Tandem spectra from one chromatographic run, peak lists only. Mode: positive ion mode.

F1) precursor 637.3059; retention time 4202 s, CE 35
# very strong (50-100%)
359.1968,507.3321
# strong (20-50%)
315.2443,385.3012,403.2880,489.3037
# medium (5-20%)
191.2246,209.0496,239.1257,297.1468,326.3417,488.3784,506.3672,561.4933

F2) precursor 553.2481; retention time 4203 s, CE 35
# very strong (50-100%)
405.3178
# medium (5-20%)
423.0601,477.2599

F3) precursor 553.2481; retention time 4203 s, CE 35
# very strong (50-100%)
405.3162
# strong (20-50%)
406.3204
# medium (5-20%)
423.1447,477.2507
# weak (0-5%)
181.0966,424.1646,478.2951,535.2849

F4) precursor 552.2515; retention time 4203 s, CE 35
# very strong (50-100%)
404.2990
# strong (20-50%)
405.3795
# medium (5-20%)
422.2209,476.3278
# weak (0-5%)
310.2296,423.2457,477.3661

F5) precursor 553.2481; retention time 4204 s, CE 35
# very strong (50-100%)
406.3356,407.3259
# strong (20-50%)
405.3466
# medium (5-20%)
424.2000,478.2684
# weak (0-5%)
423.2710,425.2695,479.4351,536.3715

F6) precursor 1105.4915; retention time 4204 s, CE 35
# very strong (50-100%)
1030.1877,1086.1804
# strong (20-50%)
737.4922,740.4347,923.9255,989.9269,1059.5659,1060.7307,1087.8665
# medium (5-20%)
697.7614

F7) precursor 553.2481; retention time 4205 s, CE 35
# very strong (50-100%)
405.3170
# medium (5-20%)
423.3024,477.3545

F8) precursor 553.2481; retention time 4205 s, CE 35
# very strong (50-100%)
405.2662
# strong (20-50%)
406.3820
# medium (5-20%)
423.1343,477.3385
# weak (0-5%)
424.2381,478.4413

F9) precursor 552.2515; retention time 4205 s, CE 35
# very strong (50-100%)
404.2960
# strong (20-50%)
405.3057
# medium (5-20%)
422.2028,476.2932
# weak (0-5%)
310.2227,423.2231,477.3169,534.4158

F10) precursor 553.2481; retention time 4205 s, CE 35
# very strong (50-100%)
406.3336,407.3127
# strong (20-50%)
405.3232
# medium (5-20%)
424.2252,478.4115
# weak (0-5%)
423.3804,425.2813,477.7417,479.4709

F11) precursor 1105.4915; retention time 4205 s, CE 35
# very strong (50-100%)
584.5646,891.0851,1060.3042
# strong (20-50%)
469.3753,911.5808,957.3837,975.4799,1087.9666
# medium (5-20%)
1041.9507

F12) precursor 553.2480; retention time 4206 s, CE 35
# very strong (50-100%)
405.2482
# medium (5-20%)
423.2092,477.4252

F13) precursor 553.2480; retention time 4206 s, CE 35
# very strong (50-100%)
405.3367
# strong (20-50%)
406.2665
# medium (5-20%)
423.1193,477.3297
# weak (0-5%)
424.2007,478.2952

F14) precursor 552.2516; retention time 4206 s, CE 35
# very strong (50-100%)
404.3135
# strong (20-50%)
405.3445
# medium (5-20%)
422.1764,476.2859
# weak (0-5%)
423.2370,477.3641,534.2881

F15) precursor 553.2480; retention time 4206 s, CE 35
# very strong (50-100%)
406.3896
# strong (20-50%)
405.4938,407.3216
# medium (5-20%)
424.1521,478.2896
# weak (0-5%)
423.1727,425.2458,479.3647,536.2645

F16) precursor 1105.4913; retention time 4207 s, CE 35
# very strong (50-100%)
565.2719,1033.5234

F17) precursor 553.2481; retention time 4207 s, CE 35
# very strong (50-100%)
405.3473
# medium (5-20%)
404.4805,423.2247,477.4722

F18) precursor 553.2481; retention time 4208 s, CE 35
# very strong (50-100%)
405.2659
# strong (20-50%)
406.3846
# medium (5-20%)
423.1216,477.2905
# weak (0-5%)
424.1674,478.3844

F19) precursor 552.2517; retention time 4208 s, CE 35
# very strong (50-100%)
404.2673
# strong (20-50%)
405.3212
# medium (5-20%)
422.1316,476.3148
# weak (0-5%)
179.9639,423.2506,477.4203,534.2936

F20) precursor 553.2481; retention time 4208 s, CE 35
# very strong (50-100%)
406.3278
# strong (20-50%)
405.2906,407.3010
# medium (5-20%)
424.2081,478.3210
# weak (0-5%)
423.2289,425.3224,479.3188,536.3075

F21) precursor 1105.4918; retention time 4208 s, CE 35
# very strong (50-100%)
647.0579,778.4687
# strong (20-50%)
694.6849,957.4735

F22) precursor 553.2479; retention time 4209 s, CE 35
# very strong (50-100%)
405.3239
# strong (20-50%)
406.3030
# medium (5-20%)
423.2101,477.3115
# weak (0-5%)
424.1666,478.2784

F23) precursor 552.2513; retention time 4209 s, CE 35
# very strong (50-100%)
404.3127
# strong (20-50%)
405.3944
# medium (5-20%)
422.1818,476.2787
# weak (0-5%)
423.2192,477.3981,534.3571

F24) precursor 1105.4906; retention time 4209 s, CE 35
# very strong (50-100%)
975.9905,1090.6716
# strong (20-50%)
1044.7891
# medium (5-20%)
721.4033

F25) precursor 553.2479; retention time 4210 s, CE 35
# very strong (50-100%)
406.3395
# strong (20-50%)
405.3079,407.2715
# medium (5-20%)
424.2263,478.1909
# weak (0-5%)
423.3853,425.2526,479.3586,536.3316

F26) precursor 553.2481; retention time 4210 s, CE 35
# very strong (50-100%)
405.3212
# medium (5-20%)
423.3472,477.2411
# weak (0-5%)
422.6639

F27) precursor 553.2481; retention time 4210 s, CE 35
# very strong (50-100%)
405.3109
# strong (20-50%)
406.3369
# medium (5-20%)
423.1724,477.3312
# weak (0-5%)
424.2179,478.4083

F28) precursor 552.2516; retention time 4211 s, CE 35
# very strong (50-100%)
404.2767
# strong (20-50%)
405.2997
# medium (5-20%)
422.1451,476.2899
# weak (0-5%)
477.4399,534.3815

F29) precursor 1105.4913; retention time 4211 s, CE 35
# very strong (50-100%)
829.4344,855.8976
# strong (20-50%)
952.7582
# medium (5-20%)
476.0613,515.2292

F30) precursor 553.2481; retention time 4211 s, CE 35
# very strong (50-100%)
406.3539,407.3149
# medium (5-20%)
424.1810,478.2927,479.3568
# weak (0-5%)
180.9512,423.1077,425.3297

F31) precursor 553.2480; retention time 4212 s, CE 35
# very strong (50-100%)
405.2892
# strong (20-50%)
406.3148
# medium (5-20%)
423.1565,477.3043
# weak (0-5%)
424.2463,478.3426

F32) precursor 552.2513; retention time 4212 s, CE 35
# very strong (50-100%)
404.3283
# strong (20-50%)
405.2865
# medium (5-20%)
422.1489,476.2575
# weak (0-5%)
423.2922,477.3498,534.2581

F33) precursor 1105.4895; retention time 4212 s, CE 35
# very strong (50-100%)
1087.6938
# strong (20-50%)
343.0793,969.7968

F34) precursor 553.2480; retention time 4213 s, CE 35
# very strong (50-100%)
406.3949,407.3484
# strong (20-50%)
405.4631
# medium (5-20%)
424.1863,478.3839
# weak (0-5%)
423.1631,425.2327,479.3408,536.3398

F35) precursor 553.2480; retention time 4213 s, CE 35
# very strong (50-100%)
405.3184
# medium (5-20%)
423.1734,477.3043
# weak (0-5%)
535.4907

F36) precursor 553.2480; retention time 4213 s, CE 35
# very strong (50-100%)
405.2935
# strong (20-50%)
406.3113
# medium (5-20%)
423.1926,477.2959
# weak (0-5%)
424.2991,478.3345

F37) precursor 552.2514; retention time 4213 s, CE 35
# very strong (50-100%)
404.3032
# strong (20-50%)
405.3206
# medium (5-20%)
422.2523,476.2745
# weak (0-5%)
180.0332,310.1459,423.2101,477.4100,534.1516

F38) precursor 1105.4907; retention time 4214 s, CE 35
# very strong (50-100%)
373.0519,614.5068,698.7686,933.5811
# strong (20-50%)
631.6858

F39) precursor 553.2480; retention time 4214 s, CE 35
# very strong (50-100%)
406.3120,407.3288
# strong (20-50%)
405.3310
# medium (5-20%)
424.2850,478.3487,479.3610
# weak (0-5%)
425.2751,536.4378

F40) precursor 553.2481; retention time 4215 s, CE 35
# very strong (50-100%)
405.3079
# medium (5-20%)
423.2064,477.3388
# weak (0-5%)
422.4758

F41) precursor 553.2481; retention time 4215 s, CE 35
# very strong (50-100%)
405.3094
# strong (20-50%)
406.3173
# medium (5-20%)
423.1368,477.3031
# weak (0-5%)
311.1343,424.1588,478.4173

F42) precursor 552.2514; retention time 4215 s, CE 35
# very strong (50-100%)
404.2993
# strong (20-50%)
405.2808
# medium (5-20%)
422.2332,476.2997
# weak (0-5%)
423.2141,477.3691,534.3312

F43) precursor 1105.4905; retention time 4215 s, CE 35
# very strong (50-100%)
795.8595,957.6379,975.8835,1086.5159

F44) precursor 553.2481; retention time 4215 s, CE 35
# very strong (50-100%)
406.3379
# strong (20-50%)
407.3044
# medium (5-20%)
424.2181,478.3522
# weak (0-5%)
423.4143,425.2388,479.4460,536.3459

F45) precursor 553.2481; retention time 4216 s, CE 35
# very strong (50-100%)
405.2592
# medium (5-20%)
423.2739,477.3945

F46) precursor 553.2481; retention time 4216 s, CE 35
# very strong (50-100%)
405.2776
# strong (20-50%)
406.3042
# medium (5-20%)
423.1298,477.2967
# weak (0-5%)
424.1970,478.3189

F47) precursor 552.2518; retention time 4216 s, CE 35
# very strong (50-100%)
404.2966
# strong (20-50%)
405.3068
# medium (5-20%)
422.1234,476.3083
# weak (0-5%)
423.2643,477.2678,534.2924

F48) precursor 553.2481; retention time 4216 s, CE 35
# very strong (50-100%)
406.3218,407.2753
# strong (20-50%)
405.3414
# medium (5-20%)
424.1602,478.3015
# weak (0-5%)
423.1534,425.2716,479.4144,536.3552

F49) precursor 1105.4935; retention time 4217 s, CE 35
# very strong (50-100%)
985.4949
# strong (20-50%)
459.1505,700.5633
# medium (5-20%)
461.3941,841.6638,844.5518,991.4117,1087.6799

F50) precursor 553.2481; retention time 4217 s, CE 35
# very strong (50-100%)
405.2171
# medium (5-20%)
423.3474,477.2566
# weak (0-5%)
422.6840

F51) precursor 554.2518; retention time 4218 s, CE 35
# very strong (50-100%)
405.3329
# strong (20-50%)
406.3049
# medium (5-20%)
423.1589,477.2609
# weak (0-5%)
424.2625,478.4031

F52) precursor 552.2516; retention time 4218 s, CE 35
# very strong (50-100%)
404.2930
# strong (20-50%)
405.3690
# medium (5-20%)
422.2233,476.2851
# weak (0-5%)
310.1762,423.2564,477.4137,534.3844

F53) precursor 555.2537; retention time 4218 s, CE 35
# very strong (50-100%)
406.3152
# strong (20-50%)
405.4257,407.3297
# medium (5-20%)
424.1859,478.3456
# weak (0-5%)
423.2695,425.2455,479.3624,536.3120

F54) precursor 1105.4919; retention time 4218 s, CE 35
# very strong (50-100%)
881.8232,1086.8212,1087.8071
# strong (20-50%)
798.5751,945.1840,957.1779
# medium (5-20%)
552.1281,913.6680

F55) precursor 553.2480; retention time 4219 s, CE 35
# very strong (50-100%)
405.3272
# medium (5-20%)
404.4067,423.1823,477.3047

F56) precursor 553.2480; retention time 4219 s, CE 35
# very strong (50-100%)
405.3009
# strong (20-50%)
406.2910
# medium (5-20%)
423.1021,477.3040
# weak (0-5%)
424.2274,478.3589

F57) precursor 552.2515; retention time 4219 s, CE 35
# very strong (50-100%)
404.3066
# strong (20-50%)
405.2840
# medium (5-20%)
422.1691,476.2309
# weak (0-5%)
180.0079,423.1758,477.4066

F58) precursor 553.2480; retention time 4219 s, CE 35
# very strong (50-100%)
406.3130
# strong (20-50%)
405.3216,407.2966
# medium (5-20%)
424.1839,478.3060
# weak (0-5%)
423.1584,425.1420,479.4178,536.3535

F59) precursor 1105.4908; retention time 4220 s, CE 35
# very strong (50-100%)
784.4283,1075.5077
# strong (20-50%)
706.4021,838.3036,950.0095,968.0109,1060.7297
# medium (5-20%)
487.5326,760.5341,962.4841,1069.4769

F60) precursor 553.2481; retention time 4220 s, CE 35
# very strong (50-100%)
405.3422
# medium (5-20%)
404.4077,423.3364,477.2724
# weak (0-5%)
181.0080,535.4404

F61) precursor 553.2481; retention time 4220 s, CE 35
# very strong (50-100%)
405.3042
# strong (20-50%)
406.3304
# medium (5-20%)
423.1541,477.3017
# weak (0-5%)
478.3795

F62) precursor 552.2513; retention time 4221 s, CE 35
# very strong (50-100%)
404.3317
# strong (20-50%)
405.2883
# medium (5-20%)
422.1450,476.3193
# weak (0-5%)
423.2213,477.4106,534.2295

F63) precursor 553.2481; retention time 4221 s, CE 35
# very strong (50-100%)
406.3721
# strong (20-50%)
405.3333,407.3556
# medium (5-20%)
424.2371,478.3690
# weak (0-5%)
423.3223,425.2291,479.4150,536.3753

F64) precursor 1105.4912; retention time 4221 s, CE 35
# very strong (50-100%)
933.9150,943.6886,1045.3010,1060.4760,1087.4338
# strong (20-50%)
339.1750,804.5980,973.7694

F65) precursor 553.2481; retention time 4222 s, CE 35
# very strong (50-100%)
405.3252
# medium (5-20%)
404.4197,423.3583,477.3286
# weak (0-5%)
422.7153

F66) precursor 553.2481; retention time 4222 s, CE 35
# very strong (50-100%)
405.3098
# strong (20-50%)
406.3608
# medium (5-20%)
423.1954,477.2549,478.4158
# weak (0-5%)
424.2244

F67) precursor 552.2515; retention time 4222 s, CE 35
# very strong (50-100%)
404.3016
# strong (20-50%)
405.3217
# medium (5-20%)
422.0962,476.2685
# weak (0-5%)
423.1971,477.3218

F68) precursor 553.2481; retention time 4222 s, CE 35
# very strong (50-100%)
406.3196,407.2887
# strong (20-50%)
405.3190
# medium (5-20%)
424.2412,478.3318
# weak (0-5%)
423.3562,425.2246,479.4151

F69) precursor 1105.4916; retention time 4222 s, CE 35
# very strong (50-100%)
975.1655,1061.3478
# strong (20-50%)
831.2675,1087.1962
# medium (5-20%)
516.4244,783.6708,909.6017

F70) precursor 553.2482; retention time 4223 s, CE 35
# very strong (50-100%)
405.3338
# medium (5-20%)
423.3378,477.3083
# weak (0-5%)
422.7029,535.3123

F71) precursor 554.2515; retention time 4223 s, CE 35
# very strong (50-100%)
405.2979
# strong (20-50%)
406.3077
# medium (5-20%)
423.1750,477.3471
# weak (0-5%)
180.9851,424.1959,478.3542,535.3297

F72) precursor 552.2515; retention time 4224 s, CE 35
# very strong (50-100%)
404.2927
# strong (20-50%)
405.2880
# medium (5-20%)
422.2093,476.2961
# weak (0-5%)
310.2350,423.2755,477.3235,534.4886

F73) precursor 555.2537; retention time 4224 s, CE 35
# very strong (50-100%)
406.3342
# strong (20-50%)
405.2665,407.3207
# medium (5-20%)
424.1902,478.2365
# weak (0-5%)
423.1692,425.2127,479.3101,536.2852

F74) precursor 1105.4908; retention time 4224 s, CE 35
# very strong (50-100%)
959.8651,984.2902,1087.5369
# strong (20-50%)
606.2195,666.3404,856.1903,911.6051,957.8263,975.9385
# medium (5-20%)
405.3030,412.6653,527.3633,546.4897,735.9459

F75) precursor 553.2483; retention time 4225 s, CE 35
# very strong (50-100%)
405.2510
# medium (5-20%)
423.1701,477.3522

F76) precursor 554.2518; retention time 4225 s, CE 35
# very strong (50-100%)
405.3279
# strong (20-50%)
406.3199
# medium (5-20%)
423.1624,477.2964
# weak (0-5%)
424.2728,478.3028

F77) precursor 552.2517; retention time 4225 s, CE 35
# very strong (50-100%)
404.3127
# strong (20-50%)
405.3214
# medium (5-20%)
422.1351,476.2989
# weak (0-5%)
423.2727,477.4407,534.2823

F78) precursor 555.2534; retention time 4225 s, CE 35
# very strong (50-100%)
406.3741,407.3032
# strong (20-50%)
405.4673
# medium (5-20%)
424.2426,478.2503,479.4554
# weak (0-5%)
423.3345,425.2738

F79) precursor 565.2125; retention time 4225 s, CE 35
# very strong (50-100%)
385.2362
# strong (20-50%)
273.1873,489.2845
# medium (5-20%)
461.4440,488.2965,547.3876
# weak (0-5%)
247.0534,275.1943,293.2635,460.8379,471.4234,507.3517,521.4859,546.3915

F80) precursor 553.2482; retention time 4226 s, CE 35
# very strong (50-100%)
405.2558
# medium (5-20%)
423.1119,477.2621

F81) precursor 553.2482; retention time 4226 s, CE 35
# very strong (50-100%)
405.3002
# strong (20-50%)
406.3248
# medium (5-20%)
423.1973,477.2701
# weak (0-5%)
180.9747,424.1896,478.3707

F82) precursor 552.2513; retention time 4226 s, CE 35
# very strong (50-100%)
404.3326
# strong (20-50%)
405.3651
# medium (5-20%)
422.1489,476.3050
# weak (0-5%)
423.3000,477.4166

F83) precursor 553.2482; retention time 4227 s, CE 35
# very strong (50-100%)
406.4044,407.3436
# strong (20-50%)
405.3027
# medium (5-20%)
424.2285,478.3934,479.3519
# weak (0-5%)
423.4289,425.1697

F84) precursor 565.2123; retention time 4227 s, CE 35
# very strong (50-100%)
385.2928,489.2686
# strong (20-50%)
273.1998,547.4242
# medium (5-20%)
247.2180,293.1210,384.6874,443.2859,461.2660,471.2559,488.2755,521.4053
# weak (0-5%)
275.0505,546.3977

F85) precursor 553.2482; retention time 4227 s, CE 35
# very strong (50-100%)
405.3165
# medium (5-20%)
423.2338,477.4268

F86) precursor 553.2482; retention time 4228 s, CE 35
# very strong (50-100%)
405.3208
# strong (20-50%)
406.2827
# medium (5-20%)
423.1531,477.3192
# weak (0-5%)
478.3417

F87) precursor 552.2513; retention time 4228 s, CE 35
# very strong (50-100%)
404.3063
# strong (20-50%)
405.2982
# medium (5-20%)
422.1098,476.2918
# weak (0-5%)
423.2162,477.3430,534.2075

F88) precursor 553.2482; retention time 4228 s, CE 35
# very strong (50-100%)
406.3123
# strong (20-50%)
405.3265,407.3141
# medium (5-20%)
424.1924,478.3601
# weak (0-5%)
423.3082,425.2684,479.3250,536.2911

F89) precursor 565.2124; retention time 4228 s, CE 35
# very strong (50-100%)
385.2587
# strong (20-50%)
273.2125,489.3350
# medium (5-20%)
293.0977,461.2739,488.6592,521.2950,546.4932,547.4227
# weak (0-5%)
247.0771,275.2457,417.3221,471.2198,537.4661

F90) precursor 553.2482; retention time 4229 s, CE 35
# very strong (50-100%)
405.2637
# medium (5-20%)
423.3522,477.2970
# weak (0-5%)
422.7404

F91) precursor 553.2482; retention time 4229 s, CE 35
# very strong (50-100%)
405.2991
# strong (20-50%)
406.3341
# medium (5-20%)
423.1826,477.2692
# weak (0-5%)
180.9661,424.2981,478.3469,535.3605

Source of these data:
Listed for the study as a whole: Petroselinum crispum, blank sample
Acquired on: LTQ-FT (Thermo Fisher Scientific)
Sample: organism: Petroselinum crispum; tissue: root; treatment: cultivation shelf grown, 15N labeled; cultivar: Paramount
Data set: LC-MS analysis of parsley
Accession: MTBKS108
